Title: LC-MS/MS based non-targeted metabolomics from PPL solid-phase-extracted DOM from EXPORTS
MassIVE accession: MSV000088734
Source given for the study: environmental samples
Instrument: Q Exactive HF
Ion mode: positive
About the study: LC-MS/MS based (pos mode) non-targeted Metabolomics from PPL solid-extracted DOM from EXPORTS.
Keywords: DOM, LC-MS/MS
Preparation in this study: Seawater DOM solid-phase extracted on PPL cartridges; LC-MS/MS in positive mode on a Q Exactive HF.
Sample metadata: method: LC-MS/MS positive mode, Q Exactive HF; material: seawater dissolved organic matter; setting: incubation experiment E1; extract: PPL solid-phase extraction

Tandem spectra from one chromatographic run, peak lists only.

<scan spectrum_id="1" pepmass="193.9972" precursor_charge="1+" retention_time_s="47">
<mz_array>188.991 179.981 179.951 176.056 170.981 135.044 123.040 118.035 100.025 82.014</mz_array>
<intensity_array>91 381 68 68 48 70 44 415 1000 336</intensity_array>
</scan>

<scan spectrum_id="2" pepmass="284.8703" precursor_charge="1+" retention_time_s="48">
<mz_array>270.976 270.946 268.978 220.756 208.954 190.989 173.029 164.921 82.945 80.948</mz_array>
<intensity_array>62 48 161 42 48 322 29 1000 27 30</intensity_array>
</scan>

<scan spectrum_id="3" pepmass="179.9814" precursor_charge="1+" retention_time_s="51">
<mz_array>179.981 174.975 162.091 156.966 141.051 134.096 123.041 118.035 100.025 82.014</mz_array>
<intensity_array>321 49 89 25 27 35 53 462 1000 348</intensity_array>
</scan>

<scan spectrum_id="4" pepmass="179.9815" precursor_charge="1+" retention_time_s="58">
<mz_array>179.981 174.977 163.062 162.091 134.096 123.041 118.035 100.025 82.014 80.050</mz_array>
<intensity_array>278 50 43 446 115 56 456 1000 365 39</intensity_array>
</scan>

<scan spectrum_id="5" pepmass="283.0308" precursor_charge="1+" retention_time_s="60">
<mz_array>268.978 267.002 265.117 265.081 237.089 219.076 194.082 193.098 171.050 83.050</mz_array>
<intensity_array>1000 177 134 102 92 61 67 64 65 68</intensity_array>
</scan>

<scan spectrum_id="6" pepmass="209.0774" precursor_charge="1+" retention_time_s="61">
<mz_array>204.072 191.118 191.083 186.061 178.093 176.077 163.087 160.082 150.091 132.051</mz_array>
<intensity_array>962 90 86 1000 272 56 65 150 168 79</intensity_array>
</scan>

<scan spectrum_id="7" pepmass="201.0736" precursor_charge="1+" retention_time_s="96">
<mz_array>201.074 173.096 173.060 156.102 145.101 145.065 142.077 114.091 114.056 109.065</mz_array>
<intensity_array>1000 110 88 110 101 74 68 103 64 70</intensity_array>
</scan>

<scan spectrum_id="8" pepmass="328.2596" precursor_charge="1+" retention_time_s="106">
<mz_array>328.256 310.248 227.176 215.176 198.149 114.092 96.081 85.065 84.081 74.097</mz_array>
<intensity_array>511 345 730 202 539 538 223 394 1000 334</intensity_array>
</scan>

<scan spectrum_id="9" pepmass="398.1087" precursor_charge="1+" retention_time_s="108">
<mz_array>380.094 362.129 362.084 352.100 334.132 334.092 303.344 292.081 74.097 57.071</mz_array>
<intensity_array>98 82 79 87 68 115 77 72 1000 87</intensity_array>
</scan>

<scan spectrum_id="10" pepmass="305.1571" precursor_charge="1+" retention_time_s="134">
<mz_array>305.156 287.098 259.100 231.102 218.948 216.102 203.071 185.096 157.101 143.086</mz_array>
<intensity_array>1000 41 52 52 46 41 45 44 42 41</intensity_array>
</scan>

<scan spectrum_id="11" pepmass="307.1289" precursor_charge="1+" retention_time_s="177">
<mz_array>307.128 289.116 261.119 243.103 215.106 173.096 170.081 145.102 140.071 124.076</mz_array>
<intensity_array>1000 426 381 323 363 363 321 331 416 393</intensity_array>
</scan>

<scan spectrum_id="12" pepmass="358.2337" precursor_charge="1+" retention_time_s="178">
<mz_array>358.238 323.197 228.160 210.149 196.133 114.092 114.055 100.113 89.060 74.097</mz_array>
<intensity_array>559 348 219 365 1000 371 540 196 328 534</intensity_array>
</scan>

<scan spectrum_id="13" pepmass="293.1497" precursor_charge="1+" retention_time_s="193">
<mz_array>293.149 275.137 247.094 201.091 187.112 173.097 161.096 159.081 136.076 114.092</mz_array>
<intensity_array>1000 175 174 230 162 151 152 163 183 196</intensity_array>
</scan>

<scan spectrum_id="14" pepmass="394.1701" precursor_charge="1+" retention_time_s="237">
<mz_array>376.138 348.148 334.130 330.138 289.054 288.128 272.028 254.019 74.097 57.071</mz_array>
<intensity_array>34 31 34 35 264 36 472 78 1000 95</intensity_array>
</scan>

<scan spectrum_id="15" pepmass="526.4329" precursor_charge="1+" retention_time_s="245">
<mz_array>453.344 435.333 336.228 326.280 226.192 210.149 209.165 182.154 139.087 100.113</mz_array>
<intensity_array>1000 356 116 69 120 312 336 98 40 392</intensity_array>
</scan>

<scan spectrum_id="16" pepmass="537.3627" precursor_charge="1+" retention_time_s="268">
<mz_array>537.363 479.247 303.331 203.071 161.097 131.086 109.066 95.050 83.050 74.097</mz_array>
<intensity_array>1000 48 68 50 50 48 55 63 61 113</intensity_array>
</scan>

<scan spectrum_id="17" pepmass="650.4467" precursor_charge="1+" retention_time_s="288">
<mz_array>650.446 521.395 357.352 280.839 258.301 219.061 219.036 89.060 74.097</mz_array>
<intensity_array>1000 67 61 58 66 139 101 65 181</intensity_array>
</scan>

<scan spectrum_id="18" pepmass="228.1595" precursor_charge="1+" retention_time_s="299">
<mz_array>228.159 132.102 115.076 114.092 97.065 96.081 69.071</mz_array>
<intensity_array>576 42 32 1000 19 54 125</intensity_array>
</scan>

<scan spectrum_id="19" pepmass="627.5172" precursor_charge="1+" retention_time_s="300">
<mz_array>554.428 453.345 357.284 341.242 340.259 244.202 228.159 227.175 209.165 114.092</mz_array>
<intensity_array>421 86 86 133 155 78 198 250 76 1000</intensity_array>
</scan>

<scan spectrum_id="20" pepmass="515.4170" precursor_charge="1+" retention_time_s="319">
<mz_array>442.327 424.317 358.270 341.243 340.259 245.186 228.160 227.175 209.165 114.092</mz_array>
<intensity_array>297 89 88 262 73 127 355 111 40 1000</intensity_array>
</scan>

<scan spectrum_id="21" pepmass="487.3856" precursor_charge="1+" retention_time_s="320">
<mz_array>442.327 424.317 358.270 341.243 340.260 245.186 228.159 227.175 209.166 114.092</mz_array>
<intensity_array>224 69 69 233 60 103 312 95 45 1000</intensity_array>
</scan>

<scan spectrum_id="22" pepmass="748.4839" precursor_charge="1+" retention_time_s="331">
<mz_array>748.483 466.812 303.340 303.306 219.963</mz_array>
<intensity_array>1000 58 101 55 51</intensity_array>
</scan>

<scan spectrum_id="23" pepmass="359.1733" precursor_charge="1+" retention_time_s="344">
<mz_array>341.139 313.143 267.137 214.099 157.101 144.021 118.042 114.092 96.081 69.070</mz_array>
<intensity_array>36 36 35 848 30 117 215 1000 43 35</intensity_array>
</scan>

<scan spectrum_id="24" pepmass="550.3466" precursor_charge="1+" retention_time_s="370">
<mz_array>550.346 381.227 363.225 210.111 193.131 167.952 114.091 96.081 74.097 57.071</mz_array>
<intensity_array>915 21 1000 37 50 15 25 25 406 47</intensity_array>
</scan>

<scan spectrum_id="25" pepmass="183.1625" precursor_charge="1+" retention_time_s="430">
<mz_array>159.970 159.945 155.975 131.974 113.964 98.985 95.086 74.097 72.938 57.071</mz_array>
<intensity_array>54 49 44 77 198 125 47 1000 61 93</intensity_array>
</scan>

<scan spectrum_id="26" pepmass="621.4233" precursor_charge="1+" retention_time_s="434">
<mz_array>546.393 437.440 303.337 185.160 183.163 147.185 74.097</mz_array>
<intensity_array>33 32 42 134 465 90 1000</intensity_array>
</scan>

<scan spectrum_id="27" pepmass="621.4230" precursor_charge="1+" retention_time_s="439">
<mz_array>411.197 303.316 218.229 210.900 185.160 183.162 147.186 131.853 74.097</mz_array>
<intensity_array>39 42 153 37 110 562 73 29 1000</intensity_array>
</scan>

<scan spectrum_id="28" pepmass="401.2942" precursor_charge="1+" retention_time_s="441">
<mz_array>337.182 303.337 218.027 183.162 183.117 161.059 157.103 133.101 93.070 74.097</mz_array>
<intensity_array>29 35 147 104 30 28 33 29 28 1000</intensity_array>
</scan>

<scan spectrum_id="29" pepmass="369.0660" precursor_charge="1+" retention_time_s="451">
<mz_array>354.041 331.027 319.026 313.016 310.051 301.016 287.036 283.005 269.026 74.097</mz_array>
<intensity_array>123 551 124 1000 99 290 430 128 804 90</intensity_array>
</scan>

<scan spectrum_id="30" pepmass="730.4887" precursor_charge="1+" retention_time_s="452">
<mz_array>531.104 496.890 303.318 218.166 185.160 183.162 147.186 74.097 63.012 54.951</mz_array>
<intensity_array>39 42 37 111 153 785 113 1000 36 33</intensity_array>
</scan>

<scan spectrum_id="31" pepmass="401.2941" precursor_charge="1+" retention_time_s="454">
<mz_array>217.753 183.163 175.112 171.117 147.185 135.080 133.102 119.086 74.097 57.071</mz_array>
<intensity_array>116 112 28 29 29 27 30 31 1000 31</intensity_array>
</scan>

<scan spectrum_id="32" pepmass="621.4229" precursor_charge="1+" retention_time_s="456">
<mz_array>463.472 312.264 303.326 198.163 187.063 185.160 183.163 147.186 74.097 57.071</mz_array>
<intensity_array>25 23 41 24 25 109 444 97 1000 33</intensity_array>
</scan>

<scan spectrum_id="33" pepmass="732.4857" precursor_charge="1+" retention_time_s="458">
<mz_array>503.422 367.441 294.223 185.160 183.163 166.109 147.185 74.097</mz_array>
<intensity_array>40 45 58 320 533 41 106 1000</intensity_array>
</scan>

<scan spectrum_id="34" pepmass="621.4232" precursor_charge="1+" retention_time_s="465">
<mz_array>563.377 346.753 185.160 183.163 168.059 147.186 74.097 57.071</mz_array>
<intensity_array>34 31 130 415 29 84 1000 37</intensity_array>
</scan>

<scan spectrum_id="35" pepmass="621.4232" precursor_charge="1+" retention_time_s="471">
<mz_array>468.527 219.264 185.159 183.163 147.186 86.097 74.097 59.953 57.071</mz_array>
<intensity_array>28 106 101 505 113 25 1000 25 26</intensity_array>
</scan>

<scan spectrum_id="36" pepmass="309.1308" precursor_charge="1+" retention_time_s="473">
<mz_array>309.130 186.959 184.961 161.097 133.102 124.942 122.944 109.101 81.070 69.070</mz_array>
<intensity_array>1000 71 76 78 73 119 77 72 111 77</intensity_array>
</scan>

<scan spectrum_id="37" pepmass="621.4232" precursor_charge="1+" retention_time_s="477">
<mz_array>517.779 312.972 249.756 218.209 185.159 183.162 147.185 75.101 74.097 63.983</mz_array>
<intensity_array>36 28 25 100 146 516 69 29 1000 27</intensity_array>
</scan>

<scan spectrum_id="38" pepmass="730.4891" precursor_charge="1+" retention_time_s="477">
<mz_array>555.328 403.297 303.318 185.160 183.162 147.186 83.041 74.097</mz_array>
<intensity_array>30 30 46 176 846 111 28 1000</intensity_array>
</scan>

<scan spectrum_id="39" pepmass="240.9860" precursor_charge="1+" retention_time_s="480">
<mz_array>240.986 223.113 213.128 212.991 210.940 195.118 157.102 107.086 95.086 91.055</mz_array>
<intensity_array>1000 66 61 79 65 72 80 67 96 84</intensity_array>
</scan>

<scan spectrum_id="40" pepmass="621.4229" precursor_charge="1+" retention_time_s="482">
<mz_array>589.648 569.389 222.891 222.871 222.136 185.159 183.163 147.186 74.097 57.070</mz_array>
<intensity_array>27 25 32 32 26 110 535 98 1000 29</intensity_array>
</scan>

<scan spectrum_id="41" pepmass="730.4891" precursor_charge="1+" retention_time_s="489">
<mz_array>712.038 480.466 292.229 185.160 183.162 147.186 85.994 74.097 71.023 67.932</mz_array>
<intensity_array>39 29 34 215 965 134 28 1000 32 28</intensity_array>
</scan>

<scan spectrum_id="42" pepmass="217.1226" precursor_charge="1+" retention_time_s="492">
<mz_array>217.125 189.127 171.117 157.101 111.045 97.102 83.086 77.006 69.070 57.071</mz_array>
<intensity_array>1000 540 932 515 595 591 441 546 725 459</intensity_array>
</scan>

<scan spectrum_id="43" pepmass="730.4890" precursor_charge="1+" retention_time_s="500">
<mz_array>403.291 377.051 219.113 185.159 183.162 147.186 119.948 74.097 57.071</mz_array>
<intensity_array>39 22 77 172 746 147 20 1000 21</intensity_array>
</scan>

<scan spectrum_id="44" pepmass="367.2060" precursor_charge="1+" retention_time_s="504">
<mz_array>367.206 352.182 351.176 337.160 303.332 204.119 149.096 74.097 57.071</mz_array>
<intensity_array>1000 104 36 36 39 13 14 315 32</intensity_array>
</scan>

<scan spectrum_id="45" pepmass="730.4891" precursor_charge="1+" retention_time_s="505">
<mz_array>401.295 303.319 292.227 279.141 218.150 185.159 183.162 147.186 74.097</mz_array>
<intensity_array>37 28 47 20 97 160 891 139 1000</intensity_array>
</scan>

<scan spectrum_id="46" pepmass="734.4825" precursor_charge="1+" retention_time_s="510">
<mz_array>662.891 395.988 343.842 294.227 266.121 185.159 183.162 147.186 74.097</mz_array>
<intensity_array>57 54 52 64 48 430 469 145 1000</intensity_array>
</scan>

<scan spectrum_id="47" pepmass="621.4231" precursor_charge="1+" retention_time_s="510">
<mz_array>621.421 355.836 185.159 183.163 156.850 147.185 74.097</mz_array>
<intensity_array>199 23 95 475 23 85 1000</intensity_array>
</scan>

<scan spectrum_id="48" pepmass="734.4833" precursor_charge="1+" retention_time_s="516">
<mz_array>426.660 393.890 317.163 222.096 205.254 185.159 183.162 147.186 74.097</mz_array>
<intensity_array>54 54 52 114 55 382 442 123 1000</intensity_array>
</scan>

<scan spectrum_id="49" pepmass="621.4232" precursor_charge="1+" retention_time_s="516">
<mz_array>621.421 592.703 375.401 303.339 292.156 243.765 185.159 183.162 147.186 74.097</mz_array>
<intensity_array>121 22 20 21 20 21 127 475 92 1000</intensity_array>
</scan>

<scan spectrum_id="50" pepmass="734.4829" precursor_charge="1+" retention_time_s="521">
<mz_array>447.774 384.850 303.332 260.026 217.250 217.223 185.160 183.163 147.185 74.097</mz_array>
<intensity_array>65 69 120 63 206 182 434 468 153 1000</intensity_array>
</scan>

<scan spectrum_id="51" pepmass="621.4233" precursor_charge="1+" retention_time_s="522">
<mz_array>621.415 491.902 348.250 221.136 214.177 185.160 183.163 147.186 74.097 57.071</mz_array>
<intensity_array>49 23 28 70 27 108 458 96 1000 32</intensity_array>
</scan>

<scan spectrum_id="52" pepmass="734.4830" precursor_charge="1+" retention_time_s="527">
<mz_array>512.524 497.946 459.812 368.971 220.899 185.159 183.162 147.186 74.885 74.097</mz_array>
<intensity_array>54 55 53 48 135 380 385 85 48 1000</intensity_array>
</scan>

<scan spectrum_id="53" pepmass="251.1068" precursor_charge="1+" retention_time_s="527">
<mz_array>251.107 223.137 223.112 220.088 195.081 194.073 174.993 140.011 116.995 98.985</mz_array>
<intensity_array>33 11 273 11 28 279 18 11 19 1000</intensity_array>
</scan>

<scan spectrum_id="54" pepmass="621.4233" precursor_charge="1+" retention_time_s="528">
<mz_array>520.207 431.198 270.325 237.923 222.210 185.159 183.163 147.186 74.097 57.071</mz_array>
<intensity_array>26 26 26 24 38 142 533 119 1000 24</intensity_array>
</scan>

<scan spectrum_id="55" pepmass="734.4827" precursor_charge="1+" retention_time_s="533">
<mz_array>670.981 631.393 294.225 284.014 185.159 183.162 147.186 74.097</mz_array>
<intensity_array>49 46 50 45 376 351 137 1000</intensity_array>
</scan>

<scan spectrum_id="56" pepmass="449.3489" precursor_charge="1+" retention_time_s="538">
<mz_array>449.347 394.269 376.260 302.187 293.186 292.202 275.175 209.129 74.097 57.071</mz_array>
<intensity_array>22 16 1000 76 43 35 13 30 965 103</intensity_array>
</scan>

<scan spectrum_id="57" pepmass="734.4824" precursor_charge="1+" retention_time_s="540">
<mz_array>365.720 185.159 183.162 176.213 147.185 85.913 75.100 74.097</mz_array>
<intensity_array>55 394 510 55 112 63 51 1000</intensity_array>
</scan>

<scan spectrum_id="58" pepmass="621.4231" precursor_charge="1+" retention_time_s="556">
<mz_array>363.221 303.347 303.310 185.159 183.162 147.186 100.917 74.097</mz_array>
<intensity_array>19 31 36 101 463 79 15 1000</intensity_array>
</scan>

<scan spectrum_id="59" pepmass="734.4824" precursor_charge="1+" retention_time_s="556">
<mz_array>671.778 594.613 486.457 222.757 185.159 183.163 147.186 107.030 74.097 72.930</mz_array>
<intensity_array>56 49 47 103 517 606 162 50 1000 54</intensity_array>
</scan>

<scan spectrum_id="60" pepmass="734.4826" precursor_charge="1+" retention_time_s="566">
<mz_array>303.337 294.226 281.806 185.160 184.165 183.163 147.186 74.097 59.050 57.071</mz_array>
<intensity_array>70 54 45 544 47 567 94 1000 126 50</intensity_array>
</scan>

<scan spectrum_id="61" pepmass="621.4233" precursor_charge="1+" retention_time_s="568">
<mz_array>621.418 398.779 392.306 223.781 219.873 185.160 183.162 147.185 74.097 57.071</mz_array>
<intensity_array>26 18 21 19 50 151 581 120 1000 29</intensity_array>
</scan>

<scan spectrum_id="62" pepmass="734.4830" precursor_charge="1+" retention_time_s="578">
<mz_array>527.887 185.160 183.163 147.186 74.097</mz_array>
<intensity_array>52 503 489 170 1000</intensity_array>
</scan>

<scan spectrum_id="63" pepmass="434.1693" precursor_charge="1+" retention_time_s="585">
<mz_array>303.347 303.313 216.923 216.898 204.926 98.985 74.097 57.934 57.071 54.898</mz_array>
<intensity_array>76 101 109 302 57 171 1000 45 95 49</intensity_array>
</scan>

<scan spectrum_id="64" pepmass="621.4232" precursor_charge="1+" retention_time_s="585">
<mz_array>621.415 185.159 183.163 147.185 145.149 74.097 57.071</mz_array>
<intensity_array>53 109 536 102 17 1000 16</intensity_array>
</scan>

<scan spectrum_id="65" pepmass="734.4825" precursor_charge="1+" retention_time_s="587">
<mz_array>311.119 300.830 185.159 183.162 147.186 143.842 74.097</mz_array>
<intensity_array>45 44 465 503 120 46 1000</intensity_array>
</scan>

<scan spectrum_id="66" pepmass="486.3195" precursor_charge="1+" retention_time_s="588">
<mz_array>115.076 74.097 71.050 57.071</mz_array>
<intensity_array>1000 901 35 113</intensity_array>
</scan>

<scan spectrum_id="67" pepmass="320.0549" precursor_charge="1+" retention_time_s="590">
<mz_array>320.054 315.201 303.346 303.314 221.129 216.907 206.105 78.057 69.070 61.026</mz_array>
<intensity_array>1000 87 67 58 57 377 48 48 102 44</intensity_array>
</scan>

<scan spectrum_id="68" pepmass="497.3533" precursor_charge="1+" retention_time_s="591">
<mz_array>497.351 454.295 291.186 276.159 249.140 235.134 219.175 184.808 75.100 74.097</mz_array>
<intensity_array>140 225 1000 36 34 42 123 33 58 182</intensity_array>
</scan>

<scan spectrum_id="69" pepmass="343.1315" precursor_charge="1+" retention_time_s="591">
<mz_array>343.132 297.221 223.150 210.975 161.029 95.086 81.071 74.097 69.070 55.055</mz_array>
<intensity_array>1000 66 61 153 87 101 63 67 54 60</intensity_array>
</scan>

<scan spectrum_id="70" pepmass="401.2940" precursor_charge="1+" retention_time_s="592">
<mz_array>343.131 303.341 183.162 147.186 109.102 97.866 81.070 80.948 74.097 57.071</mz_array>
<intensity_array>131 31 128 42 18 15 24 22 1000 22</intensity_array>
</scan>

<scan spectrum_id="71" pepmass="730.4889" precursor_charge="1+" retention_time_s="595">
<mz_array>650.449 403.293 401.290 292.228 223.958 188.081 185.159 183.162 147.185 74.097</mz_array>
<intensity_array>27 24 32 47 32 24 180 1000 164 952</intensity_array>
</scan>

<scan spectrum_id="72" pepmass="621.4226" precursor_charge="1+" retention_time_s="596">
<mz_array>509.906 354.040 303.334 215.137 185.160 183.162 147.186 120.051 74.097 57.071</mz_array>
<intensity_array>19 19 33 16 130 621 122 15 1000 26</intensity_array>
</scan>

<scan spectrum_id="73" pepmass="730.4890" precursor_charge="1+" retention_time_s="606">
<mz_array>650.449 401.295 292.229 209.017 185.159 183.162 147.186 75.100 74.097 51.007</mz_array>
<intensity_array>28 23 74 18 176 893 116 17 1000 16</intensity_array>
</scan>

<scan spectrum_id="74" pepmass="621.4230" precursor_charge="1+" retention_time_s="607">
<mz_array>621.415 220.844 185.160 183.163 147.186 137.069 105.044 77.000 74.097 54.026</mz_array>
<intensity_array>76 44 114 446 79 20 21 21 1000 21</intensity_array>
</scan>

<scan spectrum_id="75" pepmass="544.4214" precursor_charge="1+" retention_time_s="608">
<mz_array>303.342 80.949 74.097 57.071</mz_array>
<intensity_array>35 32 1000 101</intensity_array>
</scan>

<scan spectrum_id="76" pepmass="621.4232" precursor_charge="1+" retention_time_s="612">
<mz_array>217.800 185.159 183.162 147.185 75.101 74.097 57.071 55.069</mz_array>
<intensity_array>63 128 509 102 15 1000 20 16</intensity_array>
</scan>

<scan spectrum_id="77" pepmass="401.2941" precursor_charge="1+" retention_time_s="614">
<mz_array>343.129 303.321 217.935 183.162 183.146 147.186 95.086 80.949 74.097 57.071</mz_array>
<intensity_array>100 27 88 110 20 31 20 22 1000 29</intensity_array>
</scan>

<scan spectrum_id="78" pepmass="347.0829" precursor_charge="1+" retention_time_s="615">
<mz_array>347.084 265.157 253.019 235.008 220.850 131.085 95.086 93.070 81.070 57.070</mz_array>
<intensity_array>1000 120 150 134 169 134 73 82 95 131</intensity_array>
</scan>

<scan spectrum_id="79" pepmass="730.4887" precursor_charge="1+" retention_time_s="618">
<mz_array>403.291 303.319 294.224 292.228 185.159 184.166 183.162 147.186 128.931 74.097</mz_array>
<intensity_array>18 18 26 39 176 16 951 136 12 1000</intensity_array>
</scan>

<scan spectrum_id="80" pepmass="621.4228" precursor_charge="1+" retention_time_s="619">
<mz_array>387.653 286.221 185.159 183.162 147.185 74.097 57.071</mz_array>
<intensity_array>12 15 103 455 82 1000 24</intensity_array>
</scan>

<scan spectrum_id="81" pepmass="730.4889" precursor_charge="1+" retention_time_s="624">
<mz_array>605.419 403.288 401.289 294.226 292.229 217.898 185.159 183.162 147.186 74.097</mz_array>
<intensity_array>21 23 17 33 42 71 178 861 154 1000</intensity_array>
</scan>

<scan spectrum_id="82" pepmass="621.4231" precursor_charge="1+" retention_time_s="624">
<mz_array>621.418 303.340 231.894 185.159 183.162 147.186 119.880 90.093 74.097 57.071</mz_array>
<intensity_array>76 20 12 121 478 85 12 13 1000 26</intensity_array>
</scan>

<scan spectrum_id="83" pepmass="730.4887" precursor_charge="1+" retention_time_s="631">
<mz_array>403.291 401.295 303.322 294.225 292.228 185.159 184.164 183.162 147.186 74.097</mz_array>
<intensity_array>22 27 17 20 29 179 16 899 154 1000</intensity_array>
</scan>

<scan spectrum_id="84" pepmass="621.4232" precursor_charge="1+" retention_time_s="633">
<mz_array>621.429 185.159 183.162 147.186 74.097 57.071</mz_array>
<intensity_array>27 104 477 75 1000 11</intensity_array>
</scan>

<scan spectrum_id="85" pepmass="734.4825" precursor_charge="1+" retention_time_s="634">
<mz_array>294.225 185.159 184.167 183.162 147.186 75.101 74.097</mz_array>
<intensity_array>35 513 40 539 131 23 1000</intensity_array>
</scan>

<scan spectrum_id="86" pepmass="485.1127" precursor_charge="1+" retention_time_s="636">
<mz_array>485.113 402.847 303.337 217.794 104.932 80.949 74.097 50.074</mz_array>
<intensity_array>1000 60 74 323 54 90 93 48</intensity_array>
</scan>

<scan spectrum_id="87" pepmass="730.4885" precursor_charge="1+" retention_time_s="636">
<mz_array>403.289 401.293 292.227 255.232 217.962 185.159 183.162 147.185 89.060 74.097</mz_array>
<intensity_array>26 30 57 82 50 187 927 142 27 1000</intensity_array>
</scan>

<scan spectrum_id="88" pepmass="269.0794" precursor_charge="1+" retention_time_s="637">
<mz_array>269.079 199.111 142.939 109.102 95.086 84.949 81.071 79.902 69.070 57.071</mz_array>
<intensity_array>414 19 1000 20 30 16 29 17 31 39</intensity_array>
</scan>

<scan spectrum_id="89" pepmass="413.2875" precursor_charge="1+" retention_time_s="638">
<mz_array>340.259 322.249 303.354 303.319 217.788 217.762 209.166 173.078 74.097</mz_array>
<intensity_array>427 481 251 386 845 515 332 1000 505</intensity_array>
</scan>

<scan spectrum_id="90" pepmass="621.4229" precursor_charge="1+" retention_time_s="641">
<mz_array>405.414 303.320 287.250 185.159 183.162 147.185 75.100 74.097</mz_array>
<intensity_array>12 13 13 111 457 82 12 1000</intensity_array>
</scan>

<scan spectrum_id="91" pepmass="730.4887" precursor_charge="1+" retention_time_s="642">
<mz_array>403.288 401.295 294.225 292.227 185.159 183.162 147.186 74.097 59.050 57.071</mz_array>
<intensity_array>23 26 24 48 166 820 140 1000 31 27</intensity_array>
</scan>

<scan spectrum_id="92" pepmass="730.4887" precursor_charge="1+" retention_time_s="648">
<mz_array>403.291 401.294 303.330 294.225 292.229 216.895 185.159 183.162 147.186 74.097</mz_array>
<intensity_array>25 28 15 21 61 37 184 928 142 1000</intensity_array>
</scan>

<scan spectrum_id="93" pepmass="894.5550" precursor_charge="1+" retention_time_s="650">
<mz_array>405.288 403.292 401.295 303.334 294.225 292.229 185.159 183.163 147.186 74.097</mz_array>
<intensity_array>52 283 188 53 57 77 339 1000 154 890</intensity_array>
</scan>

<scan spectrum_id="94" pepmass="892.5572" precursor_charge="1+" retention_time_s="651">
<mz_array>403.292 401.294 303.320 294.224 292.229 217.800 185.160 183.162 147.186 74.097</mz_array>
<intensity_array>137 257 28 26 91 89 148 1000 146 772</intensity_array>
</scan>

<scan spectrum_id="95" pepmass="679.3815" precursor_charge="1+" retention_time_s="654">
<mz_array>350.187 241.121 205.145 185.159 183.163 142.159 134.052 132.055 96.079 74.097</mz_array>
<intensity_array>54 94 94 56 135 60 131 709 61 1000</intensity_array>
</scan>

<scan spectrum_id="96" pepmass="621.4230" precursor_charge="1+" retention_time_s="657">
<mz_array>217.806 185.159 183.162 147.186 74.097 57.071</mz_array>
<intensity_array>16 122 486 103 1000 11</intensity_array>
</scan>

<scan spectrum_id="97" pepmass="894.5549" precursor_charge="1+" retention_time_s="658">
<mz_array>405.287 403.291 401.294 294.224 292.228 216.918 185.159 183.162 147.186 74.097</mz_array>
<intensity_array>49 248 186 58 87 80 352 1000 170 849</intensity_array>
</scan>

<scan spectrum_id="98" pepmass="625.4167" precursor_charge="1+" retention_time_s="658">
<mz_array>539.022 185.159 184.166 183.163 148.190 147.186 75.100 74.097 57.071 54.065</mz_array>
<intensity_array>11 366 21 279 11 98 30 1000 22 11</intensity_array>
</scan>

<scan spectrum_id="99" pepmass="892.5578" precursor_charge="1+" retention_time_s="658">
<mz_array>403.292 401.294 294.225 292.228 219.051 185.160 184.165 183.162 147.186 74.097</mz_array>
<intensity_array>148 263 28 90 34 120 13 1000 119 606</intensity_array>
</scan>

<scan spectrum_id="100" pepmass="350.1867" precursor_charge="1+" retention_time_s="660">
<mz_array>339.916 331.682 201.232 132.055 96.079 87.896 74.097</mz_array>
<intensity_array>35 40 34 801 186 35 1000</intensity_array>
</scan>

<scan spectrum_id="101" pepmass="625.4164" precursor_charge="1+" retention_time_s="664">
<mz_array>303.328 186.162 185.159 184.166 183.163 171.014 147.186 75.100 74.097 57.071</mz_array>
<intensity_array>17 15 340 17 275 25 91 31 1000 17</intensity_array>
</scan>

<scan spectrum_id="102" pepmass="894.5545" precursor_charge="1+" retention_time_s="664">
<mz_array>405.286 403.291 403.234 401.294 294.224 292.227 185.159 183.162 147.186 74.097</mz_array>
<intensity_array>48 265 27 191 62 70 282 1000 138 743</intensity_array>
</scan>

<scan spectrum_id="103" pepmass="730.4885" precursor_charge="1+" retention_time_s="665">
<mz_array>403.292 401.294 294.226 292.228 185.159 183.162 147.186 74.097 57.071</mz_array>
<intensity_array>29 24 30 50 179 923 136 1000 13</intensity_array>
</scan>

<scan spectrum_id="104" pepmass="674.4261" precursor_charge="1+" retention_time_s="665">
<mz_array>671.887 413.866 401.295 303.313 185.160 183.162 147.185 137.147 74.097 57.071</mz_array>
<intensity_array>18 18 19 26 109 535 101 17 1000 39</intensity_array>
</scan>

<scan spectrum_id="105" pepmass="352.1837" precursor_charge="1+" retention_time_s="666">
<mz_array>343.197 251.866 134.053 132.055 96.079 74.097</mz_array>
<intensity_array>29 44 201 438 169 1000</intensity_array>
</scan>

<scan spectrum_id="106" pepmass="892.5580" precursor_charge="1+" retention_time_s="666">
<mz_array>403.291 401.293 303.352 303.315 294.225 292.226 185.159 183.163 147.186 74.097</mz_array>
<intensity_array>158 240 31 32 21 87 131 1000 127 791</intensity_array>
</scan>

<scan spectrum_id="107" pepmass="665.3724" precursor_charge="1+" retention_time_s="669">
<mz_array>536.880 303.328 229.110 227.112 183.163 147.186 117.090 74.097 59.050 57.070</mz_array>
<intensity_array>20 36 125 160 96 21 25 1000 93 42</intensity_array>
</scan>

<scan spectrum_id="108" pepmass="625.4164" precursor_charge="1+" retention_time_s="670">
<mz_array>303.333 186.163 185.159 184.165 183.162 177.201 147.186 75.100 74.097 57.071</mz_array>
<intensity_array>31 17 363 16 254 15 114 33 1000 24</intensity_array>
</scan>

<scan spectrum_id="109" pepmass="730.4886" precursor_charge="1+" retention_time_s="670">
<mz_array>403.289 401.296 294.226 292.228 185.159 183.162 147.186 74.097 57.071</mz_array>
<intensity_array>21 23 23 50 193 882 135 1000 14</intensity_array>
</scan>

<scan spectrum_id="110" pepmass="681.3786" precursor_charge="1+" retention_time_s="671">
<mz_array>390.096 243.118 205.144 185.159 183.162 134.052 132.055 96.079 74.097 57.071</mz_array>
<intensity_array>58 58 66 43 76 208 432 47 1000 42</intensity_array>
</scan>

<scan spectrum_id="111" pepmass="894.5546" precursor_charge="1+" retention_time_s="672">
<mz_array>405.287 403.293 401.294 303.324 294.226 292.229 185.159 183.162 147.186 74.097</mz_array>
<intensity_array>46 226 177 32 77 94 355 1000 150 916</intensity_array>
</scan>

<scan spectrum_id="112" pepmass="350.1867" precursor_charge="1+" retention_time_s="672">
<mz_array>335.725 323.824 307.848 303.319 217.030 132.055 96.079 74.097</mz_array>
<intensity_array>39 40 39 83 240 601 182 1000</intensity_array>
</scan>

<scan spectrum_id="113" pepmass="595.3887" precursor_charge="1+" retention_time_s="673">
<mz_array>431.689 418.481 220.141 185.160 183.162 147.186 74.097</mz_array>
<intensity_array>39 47 94 172 303 72 1000</intensity_array>
</scan>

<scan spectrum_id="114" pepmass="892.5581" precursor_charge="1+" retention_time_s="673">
<mz_array>632.339 553.051 403.290 401.292 294.226 292.228 185.160 183.162 147.185 74.097</mz_array>
<intensity_array>27 27 168 191 26 86 150 1000 122 796</intensity_array>
</scan>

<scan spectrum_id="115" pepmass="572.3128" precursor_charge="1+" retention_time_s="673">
<mz_array>331.208 205.145 185.160 183.162 134.052 132.055 130.034 96.079 74.097 57.071</mz_array>
<intensity_array>45 69 58 65 426 661 41 124 1000 42</intensity_array>
</scan>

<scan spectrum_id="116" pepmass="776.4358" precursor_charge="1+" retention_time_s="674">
<mz_array>661.521 608.448 229.110 227.112 183.162 75.101 74.097</mz_array>
<intensity_array>45 51 257 168 197 44 1000</intensity_array>
</scan>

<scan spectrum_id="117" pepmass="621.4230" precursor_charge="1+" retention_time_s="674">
<mz_array>185.159 183.162 147.186 74.097 57.071</mz_array>
<intensity_array>137 559 105 1000 14</intensity_array>
</scan>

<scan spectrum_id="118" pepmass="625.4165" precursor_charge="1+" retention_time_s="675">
<mz_array>303.326 185.160 184.166 183.162 171.014 147.186 138.910 121.840 75.100 74.097</mz_array>
<intensity_array>51 416 32 298 30 86 15 15 40 1000</intensity_array>
</scan>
